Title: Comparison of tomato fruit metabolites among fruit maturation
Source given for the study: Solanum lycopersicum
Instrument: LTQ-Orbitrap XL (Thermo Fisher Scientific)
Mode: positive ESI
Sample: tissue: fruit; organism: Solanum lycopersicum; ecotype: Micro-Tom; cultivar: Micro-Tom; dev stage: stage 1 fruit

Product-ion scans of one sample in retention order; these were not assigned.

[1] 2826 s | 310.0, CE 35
mz,intensity
267.7,3
281.8,1
309.7,100

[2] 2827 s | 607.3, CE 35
mz,intensity
395.0,1
396.0,1
607.1,100

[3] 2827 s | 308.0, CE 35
mz,intensity
265.7,3
279.8,1
291.1,1
307.7,100

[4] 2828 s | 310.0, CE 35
mz,intensity
267.7,3
281.7,1
309.7,100

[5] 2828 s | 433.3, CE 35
mz,intensity
146.7,3
214.9,10
233.0,17
250.8,100
268.7,46
414.8,19
433.0,5

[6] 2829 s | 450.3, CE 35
mz,intensity
432.6,100

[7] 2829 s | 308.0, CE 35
mz,intensity
265.8,3
279.7,1
290.8,1
307.7,100

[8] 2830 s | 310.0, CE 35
mz,intensity
267.7,3
309.7,100

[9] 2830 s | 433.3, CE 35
mz,intensity
215.0,9
233.0,15
250.9,100
268.8,46
414.8,21
433.1,5

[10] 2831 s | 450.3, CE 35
mz,intensity
432.6,100

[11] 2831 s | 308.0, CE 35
mz,intensity
265.7,3
279.8,1
290.9,1
307.7,100

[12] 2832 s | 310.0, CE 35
mz,intensity
267.6,3
309.7,100

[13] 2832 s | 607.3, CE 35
mz,intensity
396.0,1
607.1,100

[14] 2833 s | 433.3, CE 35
mz,intensity
146.8,4
214.9,14
232.9,15
250.8,100
268.7,47
414.8,24
433.0,7

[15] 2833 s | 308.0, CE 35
mz,intensity
265.7,3
291.0,1
307.8,100

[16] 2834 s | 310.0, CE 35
mz,intensity
267.7,3
281.8,1
309.7,100

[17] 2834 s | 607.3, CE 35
mz,intensity
395.2,1
396.0,1
607.1,100

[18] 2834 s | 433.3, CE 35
mz,intensity
146.8,4
214.9,9
232.9,16
250.9,100
268.7,53
414.7,21
433.0,7

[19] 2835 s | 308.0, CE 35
mz,intensity
265.6,3
291.0,1
307.7,100

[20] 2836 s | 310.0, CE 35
mz,intensity
267.7,3
309.7,100

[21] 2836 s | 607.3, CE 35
mz,intensity
396.2,1
607.1,100

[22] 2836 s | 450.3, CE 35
mz,intensity
432.6,100
449.9,4

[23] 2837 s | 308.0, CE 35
mz,intensity
265.7,3
279.8,1
291.0,1
307.7,100

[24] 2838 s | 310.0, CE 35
mz,intensity
267.7,3
281.9,1
309.7,100

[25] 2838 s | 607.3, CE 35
mz,intensity
396.0,1
607.1,100

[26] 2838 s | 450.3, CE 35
mz,intensity
432.7,100

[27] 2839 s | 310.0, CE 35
mz,intensity
267.7,3
281.8,1
309.7,100

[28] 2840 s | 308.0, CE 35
mz,intensity
265.7,3
279.8,1
291.0,1
307.7,100

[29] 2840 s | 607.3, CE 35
mz,intensity
396.0,1
607.1,100

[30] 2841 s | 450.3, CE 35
mz,intensity
432.7,100
450.0,4

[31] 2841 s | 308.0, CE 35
mz,intensity
265.6,3
290.9,1
307.7,100

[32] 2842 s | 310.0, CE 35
mz,intensity
267.7,3
309.7,100

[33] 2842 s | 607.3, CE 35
mz,intensity
395.0,1
396.0,1
607.1,100

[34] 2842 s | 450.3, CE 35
mz,intensity
432.0,10
432.7,100
450.1,5

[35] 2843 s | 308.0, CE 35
mz,intensity
265.8,3
279.8,1
307.7,100

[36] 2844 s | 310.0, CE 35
mz,intensity
267.8,3
281.8,1
309.7,100

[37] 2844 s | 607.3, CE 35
mz,intensity
396.1,1
607.1,100

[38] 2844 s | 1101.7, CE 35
mz,intensity
486.0,8
647.0,10
648.1,16
665.0,59
666.0,100
892.3,18
893.2,21
1043.7,13
1044.3,59
1084.3,62

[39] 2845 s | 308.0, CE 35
mz,intensity
265.7,3
279.8,1
307.7,100

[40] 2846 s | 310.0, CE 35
mz,intensity
267.7,3
309.7,100

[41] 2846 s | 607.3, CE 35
mz,intensity
396.1,1
607.1,100

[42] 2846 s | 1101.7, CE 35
mz,intensity
486.0,9
647.1,13
648.1,17
665.0,65
666.0,100
860.2,8
892.4,16
893.3,18
1044.3,60
1084.3,46

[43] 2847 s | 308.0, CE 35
mz,intensity
265.8,2
307.7,100

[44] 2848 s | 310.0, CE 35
mz,intensity
267.7,3
281.8,1
309.7,100

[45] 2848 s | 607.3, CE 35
mz,intensity
395.0,1
396.0,1
607.1,100

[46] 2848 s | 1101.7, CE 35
mz,intensity
485.0,8
486.0,11
647.2,12
648.1,18
665.0,67
666.0,100
892.1,14
893.2,20
1044.1,61
1084.3,48

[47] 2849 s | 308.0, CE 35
mz,intensity
265.7,3
279.8,1
307.7,100

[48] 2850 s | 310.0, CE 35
mz,intensity
267.7,3
309.7,100

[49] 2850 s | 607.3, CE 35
mz,intensity
395.9,1
607.1,100

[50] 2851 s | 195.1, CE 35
mz,intensity
194.8,100

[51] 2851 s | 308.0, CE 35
mz,intensity
265.7,3
289.9,1
307.7,100

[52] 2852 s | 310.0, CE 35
mz,intensity
267.7,3
281.9,1
309.7,100

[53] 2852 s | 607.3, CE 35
mz,intensity
395.1,1
395.9,1
607.1,100

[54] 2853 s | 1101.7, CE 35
mz,intensity
486.1,8
647.0,14
648.1,19
665.1,69
666.0,100
892.3,15
893.2,21
1043.5,9
1044.2,64
1084.5,50

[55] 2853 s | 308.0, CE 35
mz,intensity
265.7,3
307.7,100

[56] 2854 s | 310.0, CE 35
mz,intensity
267.7,3
309.7,100

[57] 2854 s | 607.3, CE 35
mz,intensity
607.1,100

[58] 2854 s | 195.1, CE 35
mz,intensity
194.8,100

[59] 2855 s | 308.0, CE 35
mz,intensity
265.7,3
279.8,1
307.7,100

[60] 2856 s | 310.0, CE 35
mz,intensity
267.7,3
281.9,1
309.7,100

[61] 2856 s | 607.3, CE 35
mz,intensity
395.0,1
607.1,100

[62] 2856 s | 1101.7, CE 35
mz,intensity
485.1,9
486.0,8
647.1,13
648.2,17
665.1,62
666.1,100
892.3,17
893.3,21
1044.2,70
1084.3,52

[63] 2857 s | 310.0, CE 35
mz,intensity
267.7,3
281.7,1
309.7,100

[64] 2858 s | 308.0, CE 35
mz,intensity
265.7,3
307.7,100

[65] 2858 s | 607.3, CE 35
mz,intensity
394.9,1
396.0,1
607.1,100

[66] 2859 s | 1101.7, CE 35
mz,intensity
485.1,10
486.1,11
647.1,12
648.0,15
665.0,65
666.1,100
892.3,13
893.2,22
1044.1,68
1084.3,44

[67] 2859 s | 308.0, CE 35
mz,intensity
265.8,3
279.8,1
307.8,100

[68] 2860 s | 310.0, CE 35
mz,intensity
267.7,3
269.0,1
281.8,1
292.1,1
309.7,100

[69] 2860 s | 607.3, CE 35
mz,intensity
395.0,1
396.1,1
607.1,100

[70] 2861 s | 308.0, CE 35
mz,intensity
265.7,3
279.8,1
307.7,100

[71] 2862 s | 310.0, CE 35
mz,intensity
267.7,3
281.8,1
309.7,100

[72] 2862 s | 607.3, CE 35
mz,intensity
395.0,1
396.1,1
607.1,100

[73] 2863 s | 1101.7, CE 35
mz,intensity
485.0,8
647.0,11
648.1,22
665.0,70
666.0,100
892.2,15
893.3,25
1043.7,17
1044.3,60
1084.4,48

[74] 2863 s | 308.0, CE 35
mz,intensity
265.8,3
279.8,1
307.7,100

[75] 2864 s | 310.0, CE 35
mz,intensity
267.7,3
309.7,100

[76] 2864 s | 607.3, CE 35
mz,intensity
395.1,1
607.0,100

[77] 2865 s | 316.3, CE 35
mz,intensity
105.7,6
298.0,2
298.7,3
316.0,100

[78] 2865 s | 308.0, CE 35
mz,intensity
265.7,3
307.7,100

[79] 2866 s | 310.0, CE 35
mz,intensity
267.8,3
281.8,1
309.7,100

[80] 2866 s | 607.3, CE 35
mz,intensity
394.9,1
396.0,1
607.1,100

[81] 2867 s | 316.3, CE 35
mz,intensity
105.7,7
298.0,2
298.9,2
316.0,100

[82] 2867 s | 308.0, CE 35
mz,intensity
265.8,3
279.7,1
307.8,100

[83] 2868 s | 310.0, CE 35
mz,intensity
267.7,3
309.7,100

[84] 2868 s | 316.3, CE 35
mz,intensity
105.8,6
298.2,2
299.0,1
316.0,100

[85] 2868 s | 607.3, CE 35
mz,intensity
396.1,1
607.0,100

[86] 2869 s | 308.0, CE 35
mz,intensity
265.6,3
279.8,1
307.7,100

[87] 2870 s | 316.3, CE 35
mz,intensity
105.8,5
298.1,1
299.0,2
316.0,100

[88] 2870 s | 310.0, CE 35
mz,intensity
267.6,3
309.7,100

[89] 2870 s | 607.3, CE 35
mz,intensity
396.0,1
607.1,100

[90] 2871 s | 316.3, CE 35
mz,intensity
105.7,7
298.0,2
298.9,1
316.0,100

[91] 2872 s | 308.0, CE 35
mz,intensity
265.6,2
307.7,100

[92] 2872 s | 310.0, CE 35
mz,intensity
267.7,3
281.9,1
309.7,100

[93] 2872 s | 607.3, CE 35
mz,intensity
395.0,1
396.1,1
607.1,100

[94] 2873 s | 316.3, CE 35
mz,intensity
105.8,7
298.0,2
298.9,2
316.0,100

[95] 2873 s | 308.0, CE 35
mz,intensity
265.8,3
307.7,100

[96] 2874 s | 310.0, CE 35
mz,intensity
267.8,3
281.9,1
309.7,100

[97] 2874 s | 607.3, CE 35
mz,intensity
395.1,1
396.0,1
607.1,100

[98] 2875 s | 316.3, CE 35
mz,intensity
105.8,7
298.1,2
299.0,1
316.0,100

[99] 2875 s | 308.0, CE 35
mz,intensity
265.7,3
307.8,100

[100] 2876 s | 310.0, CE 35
mz,intensity
267.6,3
281.8,1
309.7,100
